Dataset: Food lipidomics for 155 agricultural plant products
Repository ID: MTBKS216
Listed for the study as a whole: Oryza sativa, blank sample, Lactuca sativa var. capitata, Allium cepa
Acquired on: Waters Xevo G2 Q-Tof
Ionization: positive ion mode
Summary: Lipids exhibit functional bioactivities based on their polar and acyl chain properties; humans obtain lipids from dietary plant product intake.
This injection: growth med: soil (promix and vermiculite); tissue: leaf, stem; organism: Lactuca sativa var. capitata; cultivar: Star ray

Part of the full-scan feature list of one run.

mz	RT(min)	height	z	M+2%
197.000	0.06	4.3e2	-	-
279.098	0.07	3.3e2	-	-
197.007	0.08	4.2e2	-	-
155.974	0.08	3.2e2	-	-
144.987	0.09	9.3e2	-	-
149.025	0.12	4.0e2	-	-
207.157	0.13	4.9e2	-	-
149.933	0.14	9.1e2	-	-
190.962	0.14	6.1e2	-	-
188.960	0.15	7.9e2	-	-
171.151	0.15	4.1e2	-	-
146.985	0.16	6.0e2	-	-
182.989	0.17	3.8e2	-	-
217.111	0.17	3.1e2	-	-
147.933	0.18	8.7e2	-	-
190.956	0.18	6.1e2	-	-
144.984	0.19	1.1e3	-	-
197.005	0.19	6.7e2	-	-
182.986	0.21	3.2e2	-	-
146.979	0.21	3.9e2	-	-
197.008	0.22	4.4e2	-	-
196.996	0.23	3.6e2	-	-
240.868	0.23	3.8e2	-	-
411.106	0.24	6.8e2	-	-
170.070	0.24	4.4e2	-	-
483.128	0.24	3.8e2	-	-
335.107	0.24	7.7e2	-	-
155.157	0.24	3.5e2	-	-
500.157	0.24	3.1e2	-	-
184.084	0.25	8.4e2	-	-
425.144	0.25	5.0e2	-	-
417.131	0.25	3.4e2	-	-
165.056	0.25	3.1e2	-	-
413.120	0.25	1.2e3	-	-
209.082	0.25	4.0e2	-	-
203.112	0.25	3.6e2	-	-
411.098	0.26	1.4e3	-	-
305.099	0.26	6.4e2	-	-
622.140	0.26	4.8e2	-	-
122.926	0.26	4.5e2	-	-
138.058	0.26	7.8e2	-	-
104.109	0.26	7.0e2	-	-
198.103	0.26	5.0e2	-	-
156.043	0.27	1.4e3	-	-
139.917	0.27	1.0e3	-	-
189.051	0.27	9.9e2	-	-
138.052	0.27	5.7e2	-	-
195.127	0.27	4.6e2	-	-
163.062	0.27	4.3e2	-	-
231.094	0.27	4.1e2	-	-
171.068	0.27	3.7e2	-	-
317.106	0.27	3.4e2	-	-
441.145	0.27	3.4e2	-	-
118.088	0.27	7.0e2	-	-
184.087	0.27	6.5e2	-	-
734.242	0.27	6.1e2	-	-
305.060	0.27	5.6e2	-	-
176.015	0.27	4.2e2	-	-
157.087	0.27	3.8e2	-	-
221.031	0.27	3.2e2	-	-
190.099	0.27	4.3e2	-	-
188.073	0.27	4.0e2	-	-
170.086	0.27	3.9e2	-	-
132.104	0.27	3.7e2	-	-
166.089	0.27	3.7e2	-	-
235.155	0.28	7.7e2	-	-
352.047	0.28	5.0e2	-	-
130.161	0.28	1.3e3	-	-
127.042	0.28	1.1e3	-	-
145.051	0.28	9.6e2	-	-
601.207	0.28	8.4e2	-	-
363.139	0.28	5.2e2	-	-
182.194	0.28	4.5e2	-	-
263.022	0.28	4.2e2	-	-
151.099	0.28	3.6e2	-	-
157.046	0.28	3.0e2	-	-
444.209	0.29	7.2e2	-	-
417.126	0.29	5.6e2	-	-
220.056	0.29	5.2e2	-	-
261.109	0.29	4.7e2	-	-
189.095	0.29	4.0e2	-	-
235.076	0.29	3.9e2	-	-
231.103	0.29	3.5e2	-	-
335.113	0.29	9.7e2	-	-
363.147	0.29	5.9e2	-	-
194.120	0.29	3.6e2	-	-
180.089	0.30	1.1e3	-	-
238.094	0.30	5.3e2	-	-
217.069	0.30	4.9e2	-	-
205.108	0.30	3.6e2	-	-
313.107	0.30	3.0e2	-	-
305.067	0.30	8.0e2	-	-
599.278	0.30	7.3e2	-	-
213.115	0.30	6.6e2	-	-
295.093	0.30	4.3e2	-	-
155.979	0.30	3.3e2	-	-
277.113	0.30	3.0e2	-	-
235.161	0.30	4.1e2	-	-
130.052	0.30	3.7e2	-	-
319.116	0.31	8.2e2	-	-
